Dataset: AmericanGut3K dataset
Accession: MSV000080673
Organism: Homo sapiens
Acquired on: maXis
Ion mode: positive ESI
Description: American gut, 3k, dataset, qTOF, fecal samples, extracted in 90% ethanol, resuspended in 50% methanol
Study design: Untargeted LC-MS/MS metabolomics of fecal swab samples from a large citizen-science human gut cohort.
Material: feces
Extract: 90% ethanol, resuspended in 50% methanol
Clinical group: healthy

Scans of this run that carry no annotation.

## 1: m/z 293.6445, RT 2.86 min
  m=89.0589 h=9
  m=145.0164 h=25
  m=152.0617 h=9
  m=161.0656 h=13
  m=163.0280 h=24
  m=174.0702 h=11
  m=183.0787 h=12
  m=189.0444 h=29
  m=196.0836 h=8
  m=205.0859 h=15
  m=207.0534 h=61
  m=218.0964 h=27
  m=227.1029 h=18
  m=233.0674 h=27
  m=249.1172 h=36
  m=251.0799 h=52
  m=271.1313 h=100
  m=277.0967 h=41

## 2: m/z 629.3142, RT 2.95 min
  m=569.3137 h=14
  m=570.3203 h=3
  m=627.3209 h=100
  m=629.3157 h=37

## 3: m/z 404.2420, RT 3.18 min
  m=89.0598 h=100
  m=90.0627 h=6
  m=133.0854 h=88
  m=134.0885 h=10
  m=144.0772 h=25
  m=166.0898 h=39
  m=177.1120 h=33
  m=188.1035 h=37
  m=210.1161 h=28
  m=221.1383 h=13
  m=232.1298 h=23
  m=254.1413 h=11
  m=276.1544 h=6
  m=373.2146 h=6
  m=384.7389 h=23
  m=385.2390 h=9
  m=395.2276 h=44
  m=395.7305 h=26

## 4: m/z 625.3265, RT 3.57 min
  m=89.0605 h=6
  m=133.0856 h=4
  m=149.0231 h=5
  m=193.0491 h=31
  m=194.0525 h=4
  m=245.9373 h=5
  m=247.9335 h=4
  m=289.9442 h=4
  m=331.9512 h=4
  m=455.9854 h=4
  m=475.9931 h=4
  m=477.9884 h=6
  m=540.0039 h=9
  m=558.0139 h=5
  m=607.2959 h=8
  m=622.0300 h=100
  m=623.0303 h=24
  m=625.3273 h=4

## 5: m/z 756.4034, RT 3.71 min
  m=89.0580 h=9
  m=133.0668 h=5
  m=133.0877 h=7
  m=149.0246 h=16
  m=177.1106 h=5
  m=180.1026 h=4
  m=193.0493 h=100
  m=194.0500 h=6
  m=199.1491 h=3
  m=237.0718 h=15
  m=265.1634 h=4
  m=325.1359 h=9
  m=441.2573 h=4
  m=739.3708 h=11
  m=740.3791 h=4
  m=754.3678 h=4
  m=754.4302 h=3
  m=756.3997 h=64

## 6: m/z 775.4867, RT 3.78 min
  m=87.0447 h=15
  m=89.0597 h=90
  m=97.0642 h=24
  m=102.0682 h=22
  m=131.0728 h=15
  m=133.0880 h=60
  m=168.1113 h=16
  m=177.1121 h=27
  m=180.0939 h=12
  m=221.1340 h=15
  m=251.1407 h=15
  m=441.2219 h=17
  m=572.2366 h=13
  m=608.1973 h=14
  m=767.9741 h=20
  m=772.3921 h=22
  m=773.3771 h=35
  m=775.4970 h=100

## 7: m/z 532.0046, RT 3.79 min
  m=89.0592 h=91
  m=124.0836 h=11
  m=131.0691 h=9
  m=133.0865 h=100
  m=161.1197 h=11
  m=177.1129 h=29
  m=188.1034 h=13
  m=199.1218 h=9
  m=219.1187 h=9
  m=221.1368 h=45
  m=243.1503 h=19
  m=254.1435 h=9
  m=265.1660 h=33
  m=287.1725 h=9
  m=295.6874 h=13
  m=529.2465 h=11
  m=529.2906 h=9
  m=530.2852 h=11

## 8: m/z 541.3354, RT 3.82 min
  m=87.0452 h=18
  m=89.0593 h=62
  m=102.0667 h=21
  m=124.0814 h=29
  m=133.0850 h=100
  m=134.0880 h=19
  m=146.0938 h=13
  m=166.0928 h=15
  m=177.1124 h=68
  m=188.1015 h=26
  m=199.1239 h=12
  m=210.1191 h=23
  m=215.1258 h=13
  m=221.1391 h=46
  m=232.1270 h=13
  m=243.1551 h=16
  m=265.1644 h=15
  m=539.3167 h=12

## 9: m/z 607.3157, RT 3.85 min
  m=89.0583 h=8
  m=124.0773 h=15
  m=133.0857 h=13
  m=180.1016 h=100
  m=181.1062 h=11
  m=182.1020 h=7
  m=257.1278 h=11
  m=287.1408 h=7
  m=301.1595 h=15
  m=303.1338 h=12
  m=303.1673 h=46
  m=315.1260 h=6
  m=317.1487 h=25
  m=319.1661 h=7
  m=358.1692 h=9
  m=480.2106 h=7
  m=585.3214 h=10
  m=605.3011 h=13

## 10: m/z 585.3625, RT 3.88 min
  m=87.0429 h=11
  m=89.0593 h=44
  m=102.0671 h=23
  m=124.0803 h=15
  m=133.0855 h=100
  m=144.0766 h=25
  m=155.0974 h=19
  m=166.0901 h=32
  m=168.1082 h=22
  m=177.1140 h=35
  m=183.1183 h=15
  m=188.1009 h=15
  m=221.1385 h=40
  m=243.1538 h=21
  m=265.1664 h=15
  m=276.1560 h=15
  m=583.3039 h=12
  m=585.3662 h=12

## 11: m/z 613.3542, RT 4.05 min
  m=117.0915 h=4
  m=120.0809 h=8
  m=121.1017 h=5
  m=124.0775 h=4
  m=133.0847 h=5
  m=180.1022 h=100
  m=181.1042 h=14
  m=209.1385 h=4
  m=232.0948 h=4
  m=258.0582 h=3
  m=303.1696 h=13
  m=305.1837 h=23
  m=306.1888 h=6
  m=317.1485 h=4
  m=571.2536 h=4
  m=610.3682 h=4
  m=611.2349 h=4
  m=611.3455 h=17

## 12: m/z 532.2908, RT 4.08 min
  m=124.0848 h=11
  m=130.0526 h=9
  m=173.0971 h=9
  m=265.1848 h=9
  m=279.0919 h=8
  m=281.1161 h=8
  m=436.2614 h=8
  m=461.2262 h=29
  m=479.2353 h=21
  m=480.2333 h=17
  m=491.2336 h=8
  m=496.2587 h=19
  m=497.2827 h=9
  m=511.2719 h=8
  m=514.2719 h=10
  m=515.2588 h=10
  m=529.2918 h=17
  m=532.2879 h=100

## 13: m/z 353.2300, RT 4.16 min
  m=143.0569 h=6
  m=157.1239 h=6
  m=179.0666 h=8
  m=189.1183 h=5
  m=202.9334 h=7
  m=211.1150 h=6
  m=229.0940 h=6
  m=240.0815 h=6
  m=273.1690 h=6
  m=289.1891 h=7
  m=299.1661 h=12
  m=329.1920 h=7
  m=338.1660 h=7
  m=342.2094 h=7
  m=351.1423 h=10
  m=351.2215 h=18
  m=351.2729 h=6
  m=353.2298 h=100

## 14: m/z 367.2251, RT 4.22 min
  m=137.0980 h=9
  m=197.1297 h=13
  m=211.1446 h=18
  m=225.1256 h=12
  m=229.1392 h=10
  m=233.1255 h=9
  m=239.1412 h=9
  m=257.1474 h=8
  m=270.1753 h=8
  m=283.1727 h=8
  m=291.1747 h=11
  m=293.2361 h=10
  m=297.1918 h=9
  m=307.1613 h=8
  m=309.1919 h=8
  m=321.2123 h=10
  m=349.2141 h=22
  m=367.2227 h=100

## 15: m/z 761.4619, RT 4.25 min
  m=145.0990 h=6
  m=177.1271 h=4
  m=221.1360 h=4
  m=267.1725 h=4
  m=295.2065 h=11
  m=313.2142 h=23
  m=314.2149 h=6
  m=323.2286 h=4
  m=341.2104 h=9
  m=359.2213 h=100
  m=360.2244 h=29
  m=361.2296 h=4
  m=385.2395 h=4
  m=403.1609 h=6
  m=403.2490 h=5
  m=405.2601 h=6
  m=484.9506 h=4
  m=759.3986 h=4

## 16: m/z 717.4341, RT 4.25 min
  m=87.0439 h=6
  m=97.0630 h=5
  m=131.0835 h=5
  m=163.1482 h=5
  m=187.1457 h=5
  m=213.1240 h=4
  m=269.1926 h=4
  m=295.2028 h=7
  m=313.2183 h=30
  m=341.2138 h=11
  m=342.1599 h=6
  m=342.2100 h=7
  m=359.2209 h=100
  m=360.2269 h=25
  m=381.2005 h=5
  m=714.3387 h=9
  m=715.2713 h=7
  m=715.3547 h=8

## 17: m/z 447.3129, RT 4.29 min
  m=95.0840 h=17
  m=135.1162 h=22
  m=169.1014 h=22
  m=203.1353 h=20
  m=227.1812 h=19
  m=332.2813 h=17
  m=375.2553 h=37
  m=393.2729 h=38
  m=410.2649 h=22
  m=411.2845 h=39
  m=413.3057 h=24
  m=429.2095 h=20
  m=429.3027 h=38
  m=431.3017 h=23
  m=445.1497 h=21
  m=445.2232 h=28
  m=445.2599 h=37
  m=447.3153 h=100

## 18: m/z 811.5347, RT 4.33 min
  m=243.1379 h=24
  m=307.2410 h=9
  m=323.2375 h=14
  m=335.2373 h=9
  m=351.2332 h=29
  m=352.2357 h=9
  m=353.2471 h=44
  m=354.2518 h=13
  m=369.2422 h=82
  m=370.2467 h=18
  m=371.2566 h=21
  m=387.2523 h=55
  m=388.2564 h=17
  m=389.2666 h=28
  m=405.2634 h=100
  m=406.2672 h=26
  m=407.2782 h=54
  m=408.2811 h=12

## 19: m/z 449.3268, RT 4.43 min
  m=93.0718 h=12
  m=121.1025 h=15
  m=139.0737 h=12
  m=199.1497 h=14
  m=211.1480 h=14
  m=229.1543 h=33
  m=251.1774 h=19
  m=285.2160 h=14
  m=287.2036 h=25
  m=395.2906 h=20
  m=413.3015 h=47
  m=414.3130 h=20
  m=431.3186 h=19
  m=433.3341 h=13
  m=447.1996 h=16
  m=447.2793 h=17
  m=447.3244 h=13
  m=449.3288 h=100

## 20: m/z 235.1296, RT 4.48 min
  m=83.0857 h=6
  m=102.9478 h=6
  m=112.0754 h=9
  m=119.0785 h=8
  m=133.1030 h=10
  m=137.9624 h=7
  m=148.0753 h=9
  m=151.0394 h=8
  m=156.9755 h=6
  m=157.1036 h=7
  m=158.1064 h=7
  m=172.0634 h=11
  m=174.1878 h=9
  m=176.0553 h=6
  m=205.0384 h=5
  m=206.0836 h=7
  m=217.1844 h=8
  m=235.1293 h=100

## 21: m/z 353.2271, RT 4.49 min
  m=101.0441 h=6
  m=113.0231 h=6
  m=133.0745 h=6
  m=133.8274 h=8
  m=153.1267 h=7
  m=161.0597 h=9
  m=167.0722 h=6
  m=179.0360 h=7
  m=181.1217 h=6
  m=225.2540 h=6
  m=273.1962 h=6
  m=291.2389 h=6
  m=299.1704 h=6
  m=311.1273 h=6
  m=324.2272 h=6
  m=333.2095 h=6
  m=351.2135 h=14
  m=353.2298 h=100

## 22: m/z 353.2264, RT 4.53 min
  m=87.0991 h=6
  m=114.0596 h=6
  m=115.0337 h=22
  m=131.0906 h=6
  m=141.0065 h=9
  m=151.1497 h=6
  m=159.1131 h=6
  m=194.1225 h=6
  m=202.0827 h=6
  m=213.1630 h=13
  m=233.0860 h=7
  m=241.1216 h=8
  m=241.2327 h=6
  m=251.1418 h=8
  m=310.1305 h=6
  m=320.0481 h=6
  m=351.2116 h=6
  m=353.2303 h=100

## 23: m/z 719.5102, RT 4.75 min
  m=127.1126 h=22
  m=201.1259 h=17
  m=201.1526 h=17
  m=277.2112 h=24
  m=279.2325 h=96
  m=280.2310 h=15
  m=289.1950 h=18
  m=297.2436 h=41
  m=315.2545 h=16
  m=323.2375 h=24
  m=324.2436 h=25
  m=333.2203 h=28
  m=333.2628 h=100
  m=335.2125 h=26
  m=369.2458 h=29
  m=387.2562 h=96
  m=388.2562 h=21
  m=717.4077 h=16

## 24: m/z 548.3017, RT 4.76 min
  m=145.1022 h=7
  m=149.1016 h=7
  m=213.1668 h=4
  m=223.1778 h=8
  m=255.1579 h=5
  m=257.1339 h=6
  m=293.1818 h=10
  m=329.1624 h=5
  m=384.2305 h=5
  m=409.7212 h=5
  m=421.2475 h=5
  m=422.2436 h=6
  m=423.2546 h=5
  m=502.3038 h=9
  m=545.3005 h=9
  m=545.3431 h=10
  m=546.3135 h=10
  m=548.3000 h=100

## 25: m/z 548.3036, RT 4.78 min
  m=102.0686 h=8
  m=161.0927 h=12
  m=182.0750 h=12
  m=223.1158 h=13
  m=225.1586 h=10
  m=265.1761 h=9
  m=325.2492 h=17
  m=384.2296 h=8
  m=413.1197 h=8
  m=423.2434 h=10
  m=461.2164 h=11
  m=468.2411 h=9
  m=502.3078 h=8
  m=529.3300 h=9
  m=531.3297 h=11
  m=545.3246 h=9
  m=546.3300 h=19
  m=548.2971 h=100

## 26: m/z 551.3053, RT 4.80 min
  m=121.0993 h=5
  m=136.0760 h=5
  m=161.1295 h=14
  m=171.1153 h=5
  m=189.1670 h=6
  m=271.2004 h=5
  m=298.1497 h=6
  m=317.2083 h=5
  m=453.3389 h=5
  m=454.3393 h=5
  m=533.3103 h=5
  m=548.2996 h=11
  m=548.3712 h=5
  m=549.2193 h=7
  m=549.2972 h=5
  m=549.3536 h=6
  m=549.3730 h=7
  m=551.3059 h=100

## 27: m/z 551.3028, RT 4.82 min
  m=119.0833 h=6
  m=124.0811 h=6
  m=133.0996 h=9
  m=150.0967 h=7
  m=177.1626 h=9
  m=213.1601 h=8
  m=235.1629 h=11
  m=249.1790 h=10
  m=317.2137 h=14
  m=325.2480 h=7
  m=453.3486 h=11
  m=535.3062 h=6
  m=548.2988 h=16
  m=548.3881 h=6
  m=549.2944 h=13
  m=549.3279 h=18
  m=549.3600 h=13
  m=551.3073 h=100

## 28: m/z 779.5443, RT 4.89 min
  m=177.1260 h=3
  m=225.1635 h=3
  m=320.2447 h=3
  m=335.2383 h=5
  m=353.2499 h=6
  m=355.2602 h=7
  m=371.2605 h=16
  m=372.2650 h=4
  m=373.2707 h=3
  m=387.2552 h=5
  m=388.2516 h=2
  m=389.1701 h=2
  m=389.2684 h=100
  m=390.2727 h=26
  m=391.2829 h=15
  m=392.2772 h=2

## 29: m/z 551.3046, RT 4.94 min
  m=121.1016 h=5
  m=135.1188 h=5
  m=147.1176 h=7
  m=149.0958 h=4
  m=161.1346 h=4
  m=175.1472 h=4
  m=177.1647 h=4
  m=189.1617 h=4
  m=215.1471 h=4
  m=217.1586 h=5
  m=235.1687 h=7
  m=263.1678 h=5
  m=305.1554 h=4
  m=471.3452 h=4
  m=531.3301 h=4
  m=549.2188 h=4
  m=549.3151 h=4
  m=551.3037 h=100

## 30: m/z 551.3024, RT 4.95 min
  m=121.1009 h=3
  m=131.0843 h=4
  m=133.0993 h=3
  m=149.0976 h=4
  m=159.1194 h=3
  m=175.1479 h=4
  m=263.1609 h=3
  m=305.1556 h=4
  m=317.2119 h=3
  m=407.3364 h=4
  m=453.3334 h=6
  m=454.3380 h=3
  m=531.3289 h=6
  m=532.3289 h=5
  m=533.2368 h=4
  m=549.2714 h=5
  m=549.3510 h=3
  m=551.3034 h=100

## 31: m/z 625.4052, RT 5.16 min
  m=245.9368 h=5
  m=246.9177 h=2
  m=247.9323 h=2
  m=287.9497 h=2
  m=289.9438 h=4
  m=331.9518 h=2
  m=351.9624 h=3
  m=393.9665 h=4
  m=411.2508 h=10
  m=412.2567 h=3
  m=413.9760 h=2
  m=455.9842 h=3
  m=475.9921 h=3
  m=477.9857 h=4
  m=540.0067 h=8
  m=558.0143 h=3
  m=622.0281 h=100
  m=623.0319 h=30

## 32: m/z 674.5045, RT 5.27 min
  m=117.0904 h=52
  m=131.0682 h=9
  m=175.1328 h=18
  m=177.1122 h=6
  m=189.1199 h=8
  m=233.1786 h=18
  m=234.1860 h=6
  m=265.1714 h=6
  m=291.2149 h=10
  m=349.2613 h=6
  m=357.1450 h=12
  m=368.2680 h=6
  m=495.2735 h=7
  m=657.4719 h=37
  m=658.4832 h=11
  m=672.4370 h=11
  m=672.4872 h=40
  m=674.5080 h=100

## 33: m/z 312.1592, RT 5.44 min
  m=112.0745 h=47
  m=141.0707 h=39
  m=164.1048 h=10
  m=169.0672 h=47
  m=170.0712 h=9
  m=185.0387 h=11
  m=191.1033 h=9
  m=197.0561 h=16
  m=199.0779 h=17
  m=200.0742 h=17
  m=213.0317 h=9
  m=227.0702 h=100
  m=228.0718 h=32
  m=250.2511 h=9
  m=253.1525 h=12
  m=275.2006 h=11
  m=295.2307 h=16
  m=312.1617 h=68

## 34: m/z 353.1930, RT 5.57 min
  m=95.0869 h=5
  m=109.1036 h=4
  m=129.0704 h=4
  m=137.1303 h=4
  m=145.0672 h=4
  m=197.0812 h=4
  m=225.1929 h=4
  m=239.1875 h=4
  m=245.1782 h=5
  m=249.1530 h=4
  m=259.2083 h=4
  m=277.2129 h=5
  m=293.1736 h=23
  m=294.1788 h=5
  m=335.2755 h=7
  m=336.3071 h=5
  m=351.2112 h=9
  m=353.1954 h=100

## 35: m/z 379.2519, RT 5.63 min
  m=95.0872 h=10
  m=133.0659 h=7
  m=145.0645 h=19
  m=147.0788 h=15
  m=151.0375 h=6
  m=157.0663 h=8
  m=159.0805 h=10
  m=161.0957 h=9
  m=173.0618 h=9
  m=225.1216 h=6
  m=239.1420 h=8
  m=249.1513 h=7
  m=325.2145 h=14
  m=343.2257 h=100
  m=344.2021 h=7
  m=344.2314 h=23
  m=361.2404 h=9
  m=377.1911 h=8

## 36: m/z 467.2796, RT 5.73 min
  m=89.0614 h=4
  m=109.1000 h=4
  m=121.1007 h=6
  m=149.0938 h=13
  m=155.0099 h=17
  m=251.2351 h=6
  m=294.2771 h=14
  m=295.2807 h=6
  m=313.2741 h=39
  m=314.2792 h=11
  m=325.2738 h=100
  m=326.2776 h=30
  m=327.2761 h=7
  m=393.2351 h=5
  m=405.2379 h=6
  m=448.2834 h=15
  m=449.2641 h=7
  m=449.2857 h=6

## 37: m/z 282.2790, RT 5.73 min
  m=80.0582 h=6
  m=83.0501 h=7
  m=84.0801 h=7
  m=86.0597 h=10
  m=99.0828 h=6
  m=109.0925 h=7
  m=111.1243 h=8
  m=116.0748 h=7
  m=133.0813 h=8
  m=154.9418 h=8
  m=239.2310 h=7
  m=243.1085 h=7
  m=245.1451 h=7
  m=252.1180 h=9
  m=252.2716 h=9
  m=265.1471 h=6
  m=271.1268 h=12
  m=282.2816 h=100

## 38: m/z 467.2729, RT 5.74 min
  m=83.0842 h=9
  m=149.0985 h=33
  m=155.0089 h=53
  m=173.0226 h=10
  m=175.1080 h=10
  m=189.1261 h=32
  m=190.1291 h=13
  m=203.1415 h=15
  m=216.0567 h=16
  m=239.2420 h=8
  m=294.2864 h=13
  m=313.2734 h=65
  m=314.2790 h=19
  m=325.2714 h=100
  m=326.2785 h=28
  m=393.2436 h=21
  m=411.3615 h=9
  m=448.2801 h=21

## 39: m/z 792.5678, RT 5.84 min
  m=89.0591 h=16
  m=117.0922 h=21
  m=133.0874 h=28
  m=141.1619 h=7
  m=175.1329 h=20
  m=177.1126 h=8
  m=233.1787 h=10
  m=313.2686 h=7
  m=454.2922 h=11
  m=582.2956 h=7
  m=693.4730 h=18
  m=758.4294 h=7
  m=773.5605 h=11
  m=774.5652 h=14
  m=775.5465 h=8
  m=776.5619 h=7
  m=790.5918 h=94
  m=792.5739 h=100

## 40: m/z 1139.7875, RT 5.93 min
  m=337.2562 h=3
  m=373.2766 h=15
  m=374.2773 h=9
  m=385.1811 h=4
  m=395.2554 h=100
  m=396.2581 h=23
  m=397.2546 h=3
  m=413.2678 h=50
  m=414.2696 h=13
  m=480.3124 h=3
  m=746.5341 h=3
  m=767.5236 h=49
  m=768.5307 h=19
  m=769.5188 h=4

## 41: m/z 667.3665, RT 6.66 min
  m=89.0603 h=8
  m=133.0879 h=11
  m=135.1187 h=8
  m=173.1291 h=9
  m=367.2596 h=12
  m=427.2757 h=11
  m=485.3279 h=7
  m=487.3055 h=22
  m=547.3270 h=13
  m=548.3365 h=12
  m=607.3486 h=28
  m=608.3472 h=9
  m=663.4674 h=11
  m=664.3962 h=13
  m=664.4547 h=18
  m=664.5351 h=11
  m=665.3832 h=29
  m=667.3651 h=100

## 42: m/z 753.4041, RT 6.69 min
  m=89.0603 h=18
  m=133.0846 h=19
  m=133.1037 h=11
  m=145.1031 h=10
  m=177.1134 h=16
  m=513.3156 h=21
  m=590.4150 h=9
  m=591.4241 h=9
  m=691.3936 h=10
  m=693.3954 h=23
  m=694.3917 h=12
  m=695.3994 h=9
  m=716.5161 h=10
  m=750.4156 h=15
  m=751.4308 h=30
  m=751.4811 h=26
  m=751.5408 h=21
  m=753.4056 h=100

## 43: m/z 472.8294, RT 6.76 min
  m=89.0596 h=100
  m=113.1311 h=12
  m=124.0815 h=13
  m=133.0854 h=62
  m=144.0775 h=21
  m=155.1005 h=15
  m=166.0932 h=24
  m=177.1112 h=45
  m=188.1052 h=17
  m=199.1281 h=12
  m=210.1205 h=17
  m=221.1386 h=17
  m=232.1285 h=14
  m=362.2245 h=31
  m=373.2142 h=23
  m=462.3344 h=27
  m=464.3204 h=37
  m=464.8167 h=18

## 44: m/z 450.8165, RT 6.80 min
  m=80.0557 h=17
  m=89.0604 h=100
  m=133.0860 h=79
  m=144.0745 h=32
  m=155.0985 h=19
  m=166.0914 h=33
  m=177.1139 h=54
  m=188.1002 h=33
  m=210.1150 h=45
  m=227.2355 h=15
  m=254.1390 h=22
  m=340.2084 h=33
  m=340.7085 h=22
  m=351.2017 h=67
  m=351.7031 h=26
  m=439.8298 h=25
  m=442.3038 h=92
  m=442.8008 h=27

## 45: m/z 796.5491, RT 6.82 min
  m=89.0603 h=2
  m=133.0848 h=3
  m=177.1109 h=1
  m=255.2359 h=2
  m=792.5939 h=6
  m=793.5999 h=3
  m=796.5481 h=100

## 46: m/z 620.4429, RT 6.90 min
  m=243.9415 h=3
  m=245.9379 h=3
  m=246.9207 h=3
  m=247.9325 h=3
  m=267.9402 h=3
  m=289.9417 h=4
  m=290.9270 h=2
  m=331.9548 h=5
  m=351.9599 h=3
  m=393.9689 h=6
  m=413.9757 h=2
  m=415.9712 h=3
  m=455.9858 h=4
  m=475.9912 h=5
  m=477.9852 h=4
  m=540.0060 h=11
  m=558.0193 h=4
  m=620.4425 h=100

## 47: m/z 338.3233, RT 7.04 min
  m=95.0818 h=3
  m=124.0516 h=12
  m=125.1326 h=2
  m=135.1161 h=3
  m=171.1360 h=5
  m=181.0833 h=2
  m=189.1723 h=4
  m=190.1625 h=2
  m=251.8119 h=5
  m=267.2313 h=4
  m=268.3034 h=12
  m=269.3029 h=10
  m=276.2038 h=4
  m=312.3126 h=4
  m=330.2298 h=3
  m=336.2565 h=2
  m=336.3006 h=100
  m=336.7599 h=2

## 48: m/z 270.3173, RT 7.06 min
  m=128.0595 h=3
  m=139.1433 h=5
  m=214.8828 h=7
  m=222.1115 h=3
  m=230.2509 h=4
  m=254.1362 h=4
  m=270.3170 h=100

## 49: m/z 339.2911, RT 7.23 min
  m=126.0600 h=18
  m=133.0281 h=17
  m=149.0942 h=13
  m=153.1574 h=11
  m=165.0705 h=15
  m=196.1267 h=13
  m=197.1607 h=19
  m=254.2878 h=10
  m=259.2477 h=9
  m=268.2993 h=100
  m=269.2768 h=10
  m=269.3060 h=55
  m=279.2112 h=13
  m=321.3159 h=11
  m=325.2071 h=18
  m=337.2699 h=19
  m=337.3004 h=39
  m=339.2913 h=39

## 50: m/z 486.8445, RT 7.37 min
  m=80.0547 h=20
  m=89.0607 h=100
  m=133.0846 h=77
  m=177.1120 h=50
  m=188.1012 h=46
  m=210.1186 h=21
  m=211.2436 h=17
  m=221.1379 h=40
  m=276.1553 h=20
  m=362.2229 h=31
  m=373.2134 h=48
  m=373.7173 h=18
  m=475.8554 h=35
  m=478.3403 h=26
  m=478.8375 h=20
  m=481.2630 h=24
  m=484.3847 h=18
  m=485.3391 h=18

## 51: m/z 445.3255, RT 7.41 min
  m=89.0612 h=100
  m=102.0671 h=35
  m=124.0811 h=22
  m=133.0849 h=52
  m=144.0783 h=18
  m=155.0996 h=23
  m=164.1462 h=12
  m=177.1112 h=57
  m=178.1122 h=21
  m=188.1053 h=13
  m=199.1234 h=31
  m=210.1218 h=10
  m=221.1362 h=13
  m=329.1866 h=25
  m=331.2614 h=11
  m=340.2046 h=14
  m=427.3514 h=14
  m=434.8170 h=26

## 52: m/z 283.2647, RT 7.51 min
  m=79.0548 h=8
  m=81.0690 h=10
  m=83.0852 h=14
  m=93.0703 h=9
  m=133.0991 h=5
  m=161.1330 h=7
  m=180.0755 h=6
  m=185.0846 h=6
  m=195.0827 h=7
  m=226.1755 h=8
  m=247.8726 h=8
  m=252.1138 h=6
  m=283.2632 h=100

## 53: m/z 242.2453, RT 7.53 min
  m=84.0844 h=9
  m=85.1017 h=27
  m=97.1003 h=14
  m=112.1001 h=10
  m=141.1525 h=11
  m=242.2479 h=100

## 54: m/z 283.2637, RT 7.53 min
  m=81.0668 h=7
  m=83.0838 h=5
  m=85.0983 h=7
  m=143.1053 h=10
  m=154.1308 h=7
  m=240.2670 h=14
  m=247.2523 h=18
  m=259.8956 h=8
  m=283.2600 h=100

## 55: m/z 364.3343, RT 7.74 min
  m=85.0974 h=2
  m=89.0571 h=3
  m=96.0858 h=2
  m=139.0742 h=2
  m=165.0905 h=2
  m=167.1353 h=1
  m=207.1134 h=1
  m=261.0848 h=2
  m=273.8370 h=1
  m=294.3188 h=7
  m=295.3124 h=3
  m=305.1517 h=2
  m=319.2656 h=2
  m=336.3302 h=2
  m=348.1637 h=1
  m=350.3770 h=2
  m=362.3221 h=10
  m=364.3308 h=100

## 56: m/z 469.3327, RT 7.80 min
  m=86.0997 h=7
  m=159.0911 h=7
  m=182.0956 h=7
  m=187.0385 h=45
  m=188.0692 h=15
  m=195.0772 h=7
  m=205.1010 h=7
  m=268.7080 h=9
  m=440.8560 h=7
  m=466.2097 h=9
  m=466.3205 h=9
  m=466.3675 h=8
  m=466.4279 h=8
  m=466.5471 h=26
  m=467.2551 h=8
  m=467.3081 h=6
  m=467.5388 h=27
  m=469.3359 h=100

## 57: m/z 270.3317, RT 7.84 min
  m=85.1030 h=92
  m=191.0830 h=67
  m=220.0467 h=87
  m=220.8825 h=64
  m=251.2030 h=100

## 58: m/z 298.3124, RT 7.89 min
  m=99.1021 h=4
  m=100.0756 h=3
  m=109.1031 h=3
  m=116.1059 h=4
  m=144.1379 h=3
  m=145.0987 h=3
  m=155.0897 h=3
  m=165.1535 h=3
  m=166.0681 h=5
  m=211.1475 h=3
  m=213.8830 h=5
  m=243.1965 h=3
  m=256.2632 h=100
  m=257.2671 h=16
  m=257.3215 h=3
  m=258.2693 h=3
  m=296.2928 h=7
  m=298.3111 h=85

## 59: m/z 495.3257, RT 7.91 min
  m=89.0595 h=18
  m=95.0868 h=6
  m=98.9860 h=8
  m=131.0737 h=10
  m=133.0872 h=12
  m=166.0914 h=6
  m=177.1092 h=14
  m=186.1421 h=6
  m=221.1399 h=13
  m=252.2639 h=8
  m=264.2748 h=7
  m=267.2698 h=9
  m=309.1852 h=7
  m=311.2941 h=70
  m=312.3032 h=11
  m=451.3452 h=5
  m=493.3460 h=9
  m=495.3256 h=100

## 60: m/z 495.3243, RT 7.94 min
  m=86.1127 h=5
  m=89.0601 h=8
  m=95.0833 h=6
  m=98.9828 h=4
  m=133.0853 h=10
  m=177.1113 h=9
  m=235.1897 h=4
  m=263.1301 h=4
  m=267.2621 h=5
  m=311.2388 h=6
  m=311.2936 h=66
  m=312.2972 h=16
  m=408.0767 h=6
  m=435.2937 h=4
  m=478.4286 h=7
  m=493.3460 h=6
  m=493.3802 h=5
  m=495.3220 h=100
